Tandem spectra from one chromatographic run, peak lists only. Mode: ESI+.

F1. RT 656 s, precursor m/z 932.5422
661.606 ... 68 / 660.589 ... 77 / 294.945 ... 128 / 294.908 ... 72 / 227.951 ... 51 / 226.949 ... 999
226.915 ... 94 / 158.960 ... 226

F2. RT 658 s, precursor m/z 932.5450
868.705 ... 64 / 661.590 ... 73 / 660.586 ... 221 / 294.933 ... 146 / 227.954 ... 64 / 226.951 ... 999
226.902 ... 47 / 158.965 ... 265 / 135.002 ... 51

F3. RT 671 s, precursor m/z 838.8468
836.661 ... 136 / 835.692 ... 82 / 834.649 ... 76 / 566.870 ... 54 / 459.251 ... 46 / 430.921 ... 173
362.912 ... 219 / 301.210 ... 49 / 294.940 ... 212 / 294.911 ... 41 / 227.961 ... 84 / 226.950 ... 999
221.034 ... 41 / 158.963 ... 193

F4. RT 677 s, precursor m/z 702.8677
700.612 ... 40 / 362.915 ... 86 / 294.937 ... 111 / 227.969 ... 40 / 226.949 ... 999 / 159.962 ... 40
158.963 ... 241 / 156.983 ... 41 / 134.999 ... 41

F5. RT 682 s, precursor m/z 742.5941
677.628 ... 52 / 676.609 ... 238 / 675.613 ... 430 / 675.472 ... 71 / 674.604 ... 999 / 674.512 ... 156
674.472 ... 113 / 672.619 ... 69 / 671.611 ... 399 / 671.498 ... 54 / 670.605 ... 169 / 599.500 ... 46
440.330 ... 50 / 345.239 ... 68 / 344.205 ... 52 / 270.967 ... 104 / 265.971 ... 133 / 226.957 ... 64
200.948 ... 133 / 135.004 ... 104

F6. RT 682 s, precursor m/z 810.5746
808.686 ... 49 / 808.259 ... 52 / 677.638 ... 60 / 676.615 ... 152 / 675.603 ... 574 / 675.515 ... 61
675.255 ... 44 / 674.604 ... 999 / 674.488 ... 98 / 672.555 ... 90 / 671.615 ... 277 / 671.534 ... 56
670.608 ... 345 / 670.389 ... 48 / 627.537 ... 61 / 627.487 ... 50 / 625.521 ... 48 / 605.524 ... 46
486.250 ... 54 / 336.908 ... 58 / 332.988 ... 44 / 270.974 ... 211 / 269.985 ... 45 / 244.952 ... 46
226.945 ... 154 / 184.043 ... 44 / 174.967 ... 57 / 148.002 ... 98 / 146.979 ... 80 / 134.990 ... 66
134.018 ... 56

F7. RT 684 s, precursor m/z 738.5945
674.604 ... 206 / 672.620 ... 177 / 671.605 ... 503 / 671.541 ... 107 / 670.609 ... 999 / 670.464 ... 57
226.950 ... 49

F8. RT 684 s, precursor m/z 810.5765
810.578 ... 71 / 676.604 ... 257 / 675.603 ... 488 / 674.600 ... 999 / 674.484 ... 102 / 674.418 ... 65
674.342 ... 44 / 673.619 ... 66 / 672.619 ... 198 / 671.601 ... 526 / 671.437 ... 44 / 670.597 ... 545
670.504 ... 73 / 527.261 ... 42 / 270.975 ... 92 / 226.948 ... 53 / 184.075 ... 98 / 146.980 ... 48

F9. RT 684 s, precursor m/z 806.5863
674.599 ... 267 / 674.497 ... 60 / 672.607 ... 109 / 671.612 ... 413 / 671.517 ... 47 / 670.607 ... 999
226.944 ... 49 / 146.979 ... 62

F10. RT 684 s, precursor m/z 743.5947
677.609 ... 95 / 677.558 ... 41 / 676.615 ... 312 / 675.608 ... 433 / 675.490 ... 66 / 674.601 ... 999
674.484 ... 73 / 673.599 ... 74 / 672.616 ... 155 / 671.610 ... 216 / 671.557 ... 105 / 270.977 ... 109
135.003 ... 75

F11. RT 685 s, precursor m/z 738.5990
674.601 ... 179 / 672.621 ... 68 / 671.611 ... 425 / 670.610 ... 999

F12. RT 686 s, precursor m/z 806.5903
674.607 ... 190 / 672.609 ... 92 / 671.610 ... 445 / 671.527 ... 67 / 670.607 ... 999

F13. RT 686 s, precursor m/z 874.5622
674.597 ... 87 / 671.624 ... 148 / 670.615 ... 363 / 226.950 ... 825 / 226.905 ... 61 / 158.964 ... 999

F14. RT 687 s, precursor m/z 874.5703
674.613 ... 97 / 672.606 ... 80 / 671.611 ... 184 / 671.558 ... 77 / 670.609 ... 291 / 226.949 ... 964
158.964 ... 999 / 146.979 ... 42

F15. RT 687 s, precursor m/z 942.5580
671.604 ... 49 / 670.605 ... 126 / 294.934 ... 85 / 226.949 ... 999 / 158.963 ... 222

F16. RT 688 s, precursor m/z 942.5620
671.605 ... 83 / 670.601 ... 190 / 294.928 ... 161 / 226.951 ... 999 / 158.961 ... 319

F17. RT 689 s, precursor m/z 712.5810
647.582 ... 71 / 646.597 ... 112 / 645.595 ... 648 / 645.517 ... 228 / 645.438 ... 66 / 644.589 ... 999
644.446 ... 63 / 368.920 ... 50 / 337.006 ... 54 / 226.942 ... 174 / 200.955 ... 77 / 181.078 ... 50

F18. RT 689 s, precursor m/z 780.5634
670.599 ... 45 / 646.584 ... 172 / 645.570 ... 331 / 644.592 ... 999 / 226.952 ... 58 / 185.082 ... 73
179.085 ... 42 / 158.963 ... 45 / 135.000 ... 85 / 132.986 ... 115

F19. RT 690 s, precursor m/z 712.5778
646.601 ... 129 / 645.598 ... 504 / 645.470 ... 60 / 644.595 ... 999 / 644.450 ... 98 / 226.953 ... 67
158.956 ... 65

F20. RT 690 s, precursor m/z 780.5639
670.583 ... 45 / 646.597 ... 110 / 645.595 ... 385 / 644.589 ... 999 / 644.480 ... 83 / 226.955 ... 42
184.065 ... 43

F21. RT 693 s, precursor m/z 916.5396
850.679 ... 116 / 645.605 ... 68 / 644.594 ... 57 / 644.553 ... 53 / 294.940 ... 55 / 227.952 ... 42
226.949 ... 999 / 158.965 ... 374 / 158.927 ... 48

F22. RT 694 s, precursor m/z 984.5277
851.649 ... 46 / 850.663 ... 63 / 850.631 ... 46 / 645.592 ... 114 / 644.570 ... 46 / 294.940 ... 59
227.942 ... 100 / 226.949 ... 999 / 216.927 ... 53 / 202.998 ... 66 / 158.962 ... 254

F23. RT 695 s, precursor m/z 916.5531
851.657 ... 48 / 850.685 ... 92 / 645.598 ... 81 / 644.570 ... 72 / 294.944 ... 115 / 294.901 ... 45
227.949 ... 48 / 226.951 ... 999 / 158.965 ... 397 / 132.986 ... 54

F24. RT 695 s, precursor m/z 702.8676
700.624 ... 44 / 700.555 ... 63 / 430.907 ... 42 / 362.920 ... 150 / 294.938 ... 56 / 292.986 ... 40
226.951 ... 999 / 226.900 ... 50 / 158.967 ... 362

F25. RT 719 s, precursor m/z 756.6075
690.622 ... 380 / 690.572 ... 71 / 690.526 ... 54 / 689.626 ... 447 / 688.626 ... 999 / 688.476 ... 73
549.440 ... 56 / 528.268 ... 55 / 426.945 ... 57 / 351.159 ... 58 / 232.991 ... 54

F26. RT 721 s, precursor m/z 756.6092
754.492 ... 57 / 710.584 ... 41 / 691.638 ... 56 / 690.632 ... 373 / 690.518 ... 62 / 689.620 ... 448
688.622 ... 999 / 684.625 ... 54 / 526.258 ... 43 / 351.003 ... 42 / 299.069 ... 47 / 226.949 ... 44
216.928 ... 56 / 200.954 ... 52 / 158.971 ... 42 / 135.005 ... 50

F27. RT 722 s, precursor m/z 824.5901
691.645 ... 129 / 690.633 ... 310 / 690.497 ... 47 / 689.624 ... 461 / 689.469 ... 50 / 688.624 ... 999
688.507 ... 72 / 684.633 ... 101 / 568.312 ... 83 / 416.983 ... 53 / 226.947 ... 82 / 135.004 ... 58

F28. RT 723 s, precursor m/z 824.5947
692.609 ... 45 / 691.637 ... 100 / 690.637 ... 273 / 690.549 ... 149 / 689.621 ... 396 / 689.547 ... 100
688.623 ... 999 / 688.571 ... 330 / 688.480 ... 73 / 685.621 ... 47 / 226.955 ... 122 / 134.997 ... 55

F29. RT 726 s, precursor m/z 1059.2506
1059.250 ... 999 / 856.510 ... 73 / 688.623 ... 68 / 518.975 ... 89 / 498.905 ... 91 / 431.082 ... 138
430.892 ... 111 / 430.073 ... 104 / 429.082 ... 202 / 415.025 ... 100 / 379.928 ... 87 / 360.026 ... 212
359.015 ... 95 / 357.077 ... 226 / 356.047 ... 193 / 355.061 ... 297 / 352.877 ... 96 / 301.056 ... 83
300.066 ... 160 / 299.056 ... 272 / 297.109 ... 87 / 296.103 ... 68 / 295.108 ... 74 / 294.933 ... 77
270.978 ... 106 / 243.941 ... 138 / 241.094 ... 131 / 240.091 ... 138 / 239.092 ... 320 / 228.950 ... 71
226.950 ... 583 / 225.024 ... 135 / 221.080 ... 80 / 167.054 ... 193 / 164.922 ... 82 / 158.965 ... 134

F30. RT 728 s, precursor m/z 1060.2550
1060.260 ... 999 / 926.603 ... 40 / 856.439 ... 53 / 854.472 ... 46 / 784.777 ... 34 / 651.804 ... 35
650.868 ... 32 / 583.877 ... 41 / 528.854 ... 32 / 515.893 ... 65 / 514.862 ... 39 / 498.901 ... 38
477.995 ... 32 / 447.901 ... 79 / 430.909 ... 51 / 379.920 ... 68 / 370.122 ... 37 / 362.913 ... 82
359.018 ... 37 / 357.066 ... 100 / 355.076 ... 70 / 355.026 ... 43 / 323.910 ... 33 / 300.057 ... 56
299.071 ... 47 / 294.938 ... 53 / 243.939 ... 36 / 241.085 ... 31 / 240.099 ... 45 / 239.094 ... 40
226.949 ... 488 / 224.073 ... 34 / 216.925 ... 106 / 200.955 ... 42 / 175.954 ... 53 / 158.955 ... 70

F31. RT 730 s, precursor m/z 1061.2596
1061.260 ... 980 / 1059.260 ... 999 / 1059.073 ... 109 / 926.598 ... 44 / 856.501 ... 49 / 583.880 ... 59
544.276 ... 47 / 515.898 ... 81 / 498.897 ... 52 / 447.910 ... 78 / 430.918 ... 103 / 362.932 ... 111
294.939 ... 69 / 243.943 ... 72 / 226.952 ... 286 / 158.969 ... 43

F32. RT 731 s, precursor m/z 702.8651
362.922 ... 85 / 226.950 ... 999 / 184.072 ... 154 / 158.963 ... 220

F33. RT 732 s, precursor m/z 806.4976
806.500 ... 999 / 625.508 ... 42 / 621.481 ... 66 / 528.298 ... 43 / 528.256 ... 88 / 528.214 ... 49
527.262 ... 267 / 526.257 ... 957 / 526.174 ... 97 / 526.128 ... 46 / 486.272 ... 77 / 430.918 ... 111
362.925 ... 124 / 226.951 ... 341 / 207.993 ... 41 / 184.075 ... 62 / 158.966 ... 107 / 148.003 ... 46
146.980 ... 168

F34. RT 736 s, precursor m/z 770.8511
430.918 ... 145 / 362.922 ... 174 / 294.942 ... 50 / 228.954 ... 48 / 227.953 ... 50 / 226.950 ... 999
184.071 ... 152 / 158.964 ... 167

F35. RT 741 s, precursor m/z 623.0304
623.032 ... 999 / 559.001 ... 60 / 558.020 ... 283 / 541.007 ... 134 / 540.005 ... 914 / 539.861 ... 54
493.998 ... 40 / 478.991 ... 67 / 477.987 ... 348 / 475.990 ... 209 / 475.936 ... 67 / 457.984 ... 114
455.986 ... 236 / 433.989 ... 56 / 416.938 ... 46 / 415.977 ... 216 / 413.981 ... 113 / 411.986 ... 49
395.960 ... 71 / 393.971 ... 201 / 391.970 ... 61 / 373.957 ... 67 / 371.962 ... 41 / 353.951 ... 83
351.951 ... 76 / 333.949 ... 37 / 331.946 ... 99 / 329.956 ... 51 / 309.928 ... 39 / 290.927 ... 61
289.951 ... 59 / 287.938 ... 44 / 274.934 ... 62 / 212.913 ... 43 / 125.991 ... 69 / 123.998 ... 47

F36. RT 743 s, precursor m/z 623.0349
623.030 ... 999 / 559.028 ... 37 / 558.020 ... 315 / 541.013 ... 138 / 540.004 ... 910 / 539.894 ... 42
478.991 ... 40 / 477.990 ... 423 / 475.997 ... 186 / 457.986 ... 68 / 455.986 ... 232 / 415.963 ... 174
413.971 ... 160 / 395.967 ... 57 / 393.968 ... 230 / 373.955 ... 52 / 354.939 ... 52 / 353.957 ... 63
351.958 ... 115 / 349.971 ... 42 / 331.949 ... 110 / 311.955 ... 54 / 309.951 ... 52 / 291.939 ... 80
289.946 ... 48 / 287.948 ... 79 / 269.937 ... 50 / 265.948 ... 44 / 248.981 ... 40 / 247.932 ... 69
125.992 ... 40

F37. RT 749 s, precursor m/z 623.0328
623.030 ... 927 / 559.026 ... 46 / 558.015 ... 385 / 541.010 ... 133 / 540.005 ... 999 / 478.980 ... 62
477.991 ... 441 / 475.996 ... 282 / 457.982 ... 103 / 455.985 ... 239 / 455.928 ... 42 / 415.971 ... 134
413.977 ... 191 / 395.960 ... 51 / 393.969 ... 246 / 393.913 ... 42 / 373.959 ... 63 / 353.956 ... 83
351.955 ... 124 / 333.946 ... 70 / 331.952 ... 107 / 329.958 ... 44 / 311.947 ... 50 / 309.948 ... 53
291.938 ... 57 / 290.932 ... 61 / 289.945 ... 77 / 287.946 ... 67 / 269.932 ... 49 / 247.935 ... 50
204.973 ... 55 / 125.991 ... 60

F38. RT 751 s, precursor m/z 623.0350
623.031 ... 930 / 559.018 ... 42 / 558.021 ... 357 / 541.007 ... 119 / 540.006 ... 999 / 478.974 ... 45
477.991 ... 416 / 475.993 ... 233 / 457.982 ... 90 / 455.987 ... 231 / 415.973 ... 222 / 413.974 ... 176
411.977 ... 51 / 395.965 ... 57 / 393.969 ... 251 / 373.953 ... 40 / 353.948 ... 62 / 352.949 ... 54
351.961 ... 79 / 349.962 ... 49 / 333.946 ... 58 / 331.954 ... 134 / 329.958 ... 61 / 291.939 ... 43
290.927 ... 45 / 289.943 ... 97 / 287.944 ... 53 / 274.932 ... 46 / 269.939 ... 60 / 248.979 ... 41
247.934 ... 42

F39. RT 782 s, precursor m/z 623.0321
623.032 ... 887 / 559.021 ... 47 / 558.017 ... 325 / 541.007 ... 133 / 540.006 ... 999 / 477.989 ... 413
475.994 ... 263 / 457.981 ... 53 / 455.987 ... 207 / 416.955 ... 41 / 415.972 ... 166 / 413.978 ... 154
393.970 ... 227 / 373.963 ... 54 / 353.958 ... 59 / 352.944 ... 46 / 351.961 ... 98 / 333.947 ... 41
331.952 ... 103 / 329.958 ... 58 / 291.937 ... 47 / 289.947 ... 70 / 287.946 ... 47

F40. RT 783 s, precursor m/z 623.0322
623.032 ... 941 / 559.006 ... 54 / 558.016 ... 359 / 541.013 ... 151 / 540.006 ... 999 / 478.975 ... 57
477.989 ... 417 / 475.995 ... 261 / 457.982 ... 68 / 455.990 ... 205 / 415.973 ... 138 / 413.975 ... 155
395.962 ... 47 / 393.970 ... 225 / 373.967 ... 51 / 353.957 ... 72 / 351.957 ... 105 / 333.948 ... 42
331.954 ... 136 / 311.944 ... 44 / 290.927 ... 42 / 289.942 ... 76 / 287.948 ... 41 / 248.981 ... 41
245.940 ... 41

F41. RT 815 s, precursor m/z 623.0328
623.033 ... 950 / 558.016 ... 331 / 541.010 ... 140 / 540.006 ... 999 / 477.989 ... 396 / 475.992 ... 209
457.984 ... 60 / 455.987 ... 199 / 415.972 ... 146 / 413.978 ... 155 / 395.969 ... 42 / 393.970 ... 197
353.955 ... 44 / 352.945 ... 62 / 351.958 ... 89 / 333.949 ... 42 / 331.954 ... 120 / 329.957 ... 50
290.926 ... 41 / 289.943 ... 88 / 287.946 ... 43 / 269.938 ... 45

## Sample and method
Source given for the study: animalia
Acquired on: maXis
Preparation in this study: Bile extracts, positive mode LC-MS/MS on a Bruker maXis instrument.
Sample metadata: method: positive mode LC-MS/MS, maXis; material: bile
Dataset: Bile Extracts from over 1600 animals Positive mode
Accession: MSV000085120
